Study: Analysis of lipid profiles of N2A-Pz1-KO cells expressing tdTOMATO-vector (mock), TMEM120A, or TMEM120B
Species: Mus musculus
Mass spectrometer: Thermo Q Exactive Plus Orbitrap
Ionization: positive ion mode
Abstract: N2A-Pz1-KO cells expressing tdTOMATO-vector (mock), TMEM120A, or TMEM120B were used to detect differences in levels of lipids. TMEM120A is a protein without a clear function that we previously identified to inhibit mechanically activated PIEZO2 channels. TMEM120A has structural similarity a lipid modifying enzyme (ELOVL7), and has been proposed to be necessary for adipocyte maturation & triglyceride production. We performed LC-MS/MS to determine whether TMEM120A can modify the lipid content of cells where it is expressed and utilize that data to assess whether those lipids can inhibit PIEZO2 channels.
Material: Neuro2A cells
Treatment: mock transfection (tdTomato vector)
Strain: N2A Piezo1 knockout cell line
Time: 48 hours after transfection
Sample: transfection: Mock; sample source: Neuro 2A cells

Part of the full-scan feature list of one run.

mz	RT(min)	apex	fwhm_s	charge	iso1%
684.5917	14.57	1.0e5	4	-	-
555.5251	14.57	9.8e4	5	-	-
733.7168	14.57	9.7e4	9	-	-
707.7014	14.57	9.4e4	7	-	-
430.8877	14.57	8.6e4	6	-	-
628.6015	14.58	2.7e5	10	1	54
981.8209	14.58	1.4e5	10	1	70
332.1486	14.58	1.3e5	22	-	-
654.6021	14.58	1.0e5	12	-	-
846.0814	14.58	9.4e4	10	-	-
655.5862	14.58	9.2e4	10	-	-
535.5079	14.59	3.7e5	11	-	-
909.2562	14.59	1.7e5	9	-	-
772.2729	14.59	1.6e5	10	-	-
810.6345	14.59	1.3e5	15	-	-
774.2710	14.59	9.1e4	6	-	-
784.6209	14.59	4.7e5	11	-	-
682.6333	14.59	4.5e5	11	1	49
746.6270	14.59	2.9e5	9	1	74
669.5653	14.59	1.7e5	10	-	-
648.6175	14.59	1.3e5	9	-	-
856.6775	14.60	5.2e5	13	1	60
906.2579	14.60	4.5e5	12	1	84
851.6343	14.60	3.7e5	13	-	-
708.6490	14.60	3.1e5	9	-	-
902.6828	14.60	1.4e5	16	-	-
704.6388	14.60	1.1e5	8	-	-
959.8812	14.60	7.8e4	4	-	-
920.6933	14.61	2.6e5	15	1	67
536.5111	14.61	1.6e5	11	-	-
558.4874	14.61	1.4e5	19	-	-
645.5324	14.61	1.2e5	8	-	-
640.6226	14.61	1.1e5	13	-	-
538.5190	14.61	1.1e5	12	-	-
736.5419	14.61	8.4e4	5	-	-
599.5796	14.61	8.4e4	8	-	-
644.5601	14.62	5.7e5	12	1	44
698.6283	14.62	2.7e5	11	1	46
608.5971	14.62	2.6e5	10	-	-
722.6283	14.62	2.1e5	10	1	45
